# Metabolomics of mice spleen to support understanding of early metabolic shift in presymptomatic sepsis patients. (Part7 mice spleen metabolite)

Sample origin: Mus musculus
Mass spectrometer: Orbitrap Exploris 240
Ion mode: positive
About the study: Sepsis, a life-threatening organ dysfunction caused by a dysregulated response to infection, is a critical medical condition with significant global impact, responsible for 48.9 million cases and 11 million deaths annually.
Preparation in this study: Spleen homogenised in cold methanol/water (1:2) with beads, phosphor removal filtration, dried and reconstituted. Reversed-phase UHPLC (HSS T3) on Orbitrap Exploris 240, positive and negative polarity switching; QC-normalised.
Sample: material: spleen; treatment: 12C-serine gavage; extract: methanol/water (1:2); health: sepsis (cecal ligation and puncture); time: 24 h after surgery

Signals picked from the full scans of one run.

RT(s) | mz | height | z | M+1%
13 | 132.958 | 2.2e6 | 1 | 2
55 | 203.223 | 8.3e7 | 1 | 10
55 | 129.139 | 8.8e6 | 1 | 6
55 | 305.148 | 3.0e6 | 1 | 10
55 | 303.148 | 2.4e6 | 1 | 13
58 | 146.165 | 3.9e7 | 1 | 8
61 | 72.081 | 1.8e7 | 1 | 5
61 | 89.107 | 2.7e6 | 1 | 4
65 | 207.051 | 2.6e6 | - | -
65 | 130.086 | 2.3e6 | 1 | 6
65 | 122.925 | 5.3e6 | - | -
67 | 293.136 | 3.3e6 | - | -
67 | 303.214 | 2.7e6 | 1 | 13
67 | 142.026 | 2.4e6 | - | -
67 | 218.150 | 6.4e6 | 1 | 9
67 | 106.050 | 4.6e6 | - | -
67 | 213.098 | 3.6e6 | 1 | 9
68 | 126.022 | 2.9e7 | 1 | 2
68 | 156.077 | 2.4e7 | 1 | 7
68 | 189.160 | 9.7e6 | 1 | 10
68 | 110.071 | 5.9e6 | - | -
68 | 133.061 | 3.1e6 | - | -
68 | 134.045 | 2.5e6 | 1 | 5
69 | 184.073 | 1.8e8 | 1 | 5
69 | 275.171 | 2.3e6 | 1 | 13
69 | 248.161 | 2.2e6 | 1 | 12
70 | 175.144 | 8.1e6 | 1 | 8
70 | 90.055 | 4.3e6 | - | -
70 | 243.109 | 4.1e6 | 1 | 10
71 | 276.155 | 2.8e6 | 1 | 11
71 | 147.076 | 1.5e7 | 1 | 6
71 | 130.050 | 9.0e6 | 1 | 5
71 | 227.114 | 6.5e6 | 1 | 10
72 | 120.066 | 3.6e6 | - | -
72 | 177.087 | 2.3e6 | - | -
73 | 175.119 | 5.7e7 | 1 | 6
73 | 432.222 | 8.7e6 | - | -
73 | 296.066 | 2.1e6 | 1 | 9
73 | 258.110 | 2.1e8 | 1 | 9
73 | 148.060 | 9.0e6 | 1 | 5
73 | 284.107 | 2.4e6 | - | -
73 | 170.092 | 2.0e6 | 1 | 11
77 | 104.107 | 1.9e8 | 1 | 0
77 | 105.110 | 1.0e7 | 1 | 2
77 | 118.086 | 2.0e7 | 1 | 5
79 | 246.156 | 1.7e7 | 1 | 9
80 | 259.086 | 4.5e6 | 1 | 9
81 | 246.181 | 5.6e6 | 1 | 12
81 | 218.113 | 4.8e6 | 1 | 8
81 | 177.087 | 2.1e6 | 1 | 7
81 | 204.087 | 1.9e6 | 1 | 8
82 | 170.092 | 4.1e6 | 1 | 8
82 | 303.177 | 2.6e6 | - | -
82 | 104.071 | 2.0e6 | - | -
83 | 171.169 | 1.8e8 | 1 | 8
83 | 103.039 | 2.5e6 | 1 | 6
83 | 170.163 | 2.1e6 | - | -
84 | 162.112 | 1.4e8 | 1 | 8
85 | 104.107 | 2.7e6 | - | -
85 | 188.176 | 2.5e6 | 1 | 10
88 | 304.161 | 5.1e6 | 1 | 12
88 | 116.071 | 6.4e7 | 1 | 6
88 | 161.092 | 4.0e6 | 1 | 7
89 | 70.065 | 8.7e6 | 1 | 6
90 | 120.066 | 2.1e6 | 1 | 4
93 | 114.066 | 4.5e6 | - | -
93 | 147.076 | 3.6e6 | - | -
93 | 132.077 | 5.0e7 | 1 | 4
93 | 189.134 | 1.2e7 | 1 | 8
93 | 219.097 | 9.3e6 | 1 | 9
93 | 246.181 | 7.1e6 | 1 | 13
93 | 218.150 | 4.9e6 | - | -
93 | 146.117 | 3.0e6 | 1 | 6
93 | 263.087 | 2.2e6 | - | -
93 | 90.055 | 2.2e6 | - | -
93 | 161.092 | 2.0e6 | - | -
93 | 427.095 | 2.0e6 | - | -
94 | 201.087 | 3.4e6 | 1 | 9
94 | 191.103 | 2.2e6 | - | -
95 | 255.145 | 2.5e7 | 1 | 11
95 | 210.061 | 2.9e6 | 1 | 7
97 | 230.096 | 6.8e6 | - | -
99 | 161.092 | 4.9e6 | 1 | 7
99 | 144.065 | 3.8e6 | 1 | 7
99 | 257.124 | 2.6e6 | 1 | 11
104 | 248.160 | 2.3e6 | 1 | 11
106 | 203.150 | 2.3e7 | 1 | 8
107 | 187.108 | 3.0e6 | 1 | 9
108 | 360.224 | 5.9e6 | 1 | 16
109 | 375.709 | 3.2e6 | 2 | 39
110 | 72.081 | 1.2e7 | 1 | 4
110 | 118.086 | 1.2e7 | 1 | 6
111 | 177.087 | 8.2e6 | 1 | 7
113 | 104.071 | 2.9e6 | 1 | 5
113 | 265.112 | 2.1e6 | 1 | 12
113 | 260.172 | 3.2e6 | 1 | 10
113 | 198.209 | 1.9e6 | 2 | 27
115 | 205.118 | 7.5e6 | 1 | 9
115 | 246.156 | 2.8e6 | 1 | 8
115 | 134.081 | 2.5e6 | 1 | 6
115 | 274.187 | 1.1e7 | 1 | 11
115 | 224.128 | 7.7e6 | 1 | 13
115 | 241.129 | 2.5e6 | 1 | 11
116 | 162.076 | 7.4e6 | 1 | 6
116 | 116.071 | 2.3e6 | 1 | 5
119 | 276.155 | 2.2e6 | 1 | 12
125 | 162.076 | 4.8e6 | 1 | 6
125 | 144.065 | 3.0e6 | 1 | 7
125 | 232.165 | 5.6e6 | 1 | 11
130 | 160.133 | 1.8e7 | 1 | 9
130 | 246.145 | 4.2e6 | 1 | 12
133 | 219.134 | 5.6e6 | 1 | 10
134 | 246.156 | 2.6e6 | 1 | 9
141 | 150.058 | 8.0e6 | 1 | 5
141 | 133.032 | 2.4e6 | 1 | 6
148 | 204.123 | 8.3e7 | 1 | 10
149 | 260.197 | 6.1e6 | 1 | 12
149 | 161.092 | 2.5e6 | 1 | 7
156 | 191.103 | 4.0e6 | 1 | 8
158 | 130.050 | 1.9e6 | 1 | 6
164 | 260.197 | 6.8e6 | 1 | 13
167 | 269.161 | 4.3e6 | 1 | 12
185 | 189.123 | 4.4e6 | 1 | 10
196 | 306.159 | 2.3e6 | 1 | 11
201 | 112.051 | 8.3e6 | 1 | 5
201 | 487.178 | 5.5e6 | 1 | 20
201 | 244.093 | 5.3e6 | 1 | 10
228 | 86.096 | 2.1e6 | 1 | 13
231 | 132.102 | 5.5e6 | 1 | 7
242 | 142.165 | 3.8e6 | 1 | 7
242 | 96.159 | 2.0e6 | 1 | 5
245 | 260.172 | 2.3e6 | 1 | 11
249 | 86.096 | 3.2e6 | - | -
250 | 132.102 | 1.6e7 | 1 | 10
251 | 132.102 | 2.4e7 | 1 | 7
251 | 86.096 | 1.8e7 | 1 | 0
254 | 222.112 | 2.9e6 | 1 | 13
257 | 137.046 | 4.1e7 | 1 | 6
257 | 159.028 | 3.2e6 | 1 | 6
257 | 80.049 | 2.4e6 | - | -
258 | 224.128 | 1.9e7 | 1 | 13
258 | 248.149 | 9.4e6 | 1 | 11
258 | 232.129 | 4.5e6 | 1 | 10
259 | 288.203 | 3.4e6 | 1 | 13
259 | 382.717 | 9.8e6 | 2 | 39
259 | 255.481 | 2.9e6 | 3 | 39
262 | 317.193 | 3.5e6 | - | -
264 | 455.188 | 6.0e7 | 1 | 21
264 | 112.051 | 1.8e7 | 1 | 4
264 | 228.098 | 3.2e6 | 1 | 11
264 | 264.101 | 2.0e6 | 1 | 8
264 | 219.134 | 5.7e6 | 1 | 10
265 | 182.081 | 8.5e6 | 1 | 10
265 | 165.055 | 3.7e6 | 1 | 9
265 | 292.651 | 3.1e6 | 2 | 28
266 | 338.182 | 8.5e6 | 1 | 16
266 | 289.151 | 2.5e6 | - | -
266 | 288.203 | 1.5e7 | 1 | 12
266 | 205.118 | 2.3e6 | 1 | 8
267 | 473.932 | 6.3e6 | 3 | 77
267 | 710.395 | 2.7e6 | 2 | 70
268 | 221.095 | 3.0e6 | 1 | 9
268 | 269.161 | 6.0e6 | 1 | 12
268 | 310.176 | 4.2e6 | 1 | 16
268 | 290.182 | 2.2e6 | 1 | 11
269 | 318.177 | 8.7e6 | 1 | 12
270 | 233.642 | 3.8e6 | 2 | 24
271 | 202.180 | 9.9e6 | 1 | 11
273 | 248.149 | 3.5e7 | 1 | 12
274 | 153.041 | 2.6e6 | - | -
275 | 381.230 | 1.9e7 | 2 | 40
275 | 175.108 | 1.7e7 | 1 | 7
275 | 104.071 | 7.1e6 | 1 | 4
275 | 254.489 | 6.4e6 | 3 | 35
275 | 260.160 | 6.0e6 | 1 | 12
275 | 262.140 | 3.9e6 | 1 | 10
276 | 267.059 | 4.0e6 | 1 | 9
276 | 233.150 | 4.9e6 | 1 | 10
276 | 171.149 | 4.4e6 | 1 | 10
277 | 221.095 | 2.0e6 | 1 | 8
278 | 338.182 | 2.3e7 | 1 | 16
278 | 221.648 | 2.4e6 | 2 | 19
279 | 247.129 | 5.1e6 | 1 | 10
280 | 312.701 | 1.5e7 | 2 | 32
280 | 260.160 | 6.4e6 | 1 | 12
281 | 452.728 | 3.4e6 | 2 | 42
282 | 299.658 | 2.4e6 | 2 | 31
282 | 512.274 | 1.9e6 | 3 | 81
282 | 112.051 | 5.7e6 | - | -
282 | 322.080 | 2.0e6 | 1 | 10
283 | 123.055 | 3.8e7 | 1 | 6
283 | 530.634 | 5.2e6 | 3 | 82
283 | 260.197 | 3.5e6 | 1 | 14
284 | 294.181 | 1.5e7 | 1 | 16
284 | 374.240 | 8.2e6 | 1 | 18
284 | 215.139 | 3.0e6 | 1 | 11
284 | 269.161 | 8.6e6 | 1 | 13
284 | 284.664 | 8.4e6 | 2 | 27
284 | 233.150 | 7.7e6 | 1 | 9
284 | 568.320 | 2.9e6 | - | -
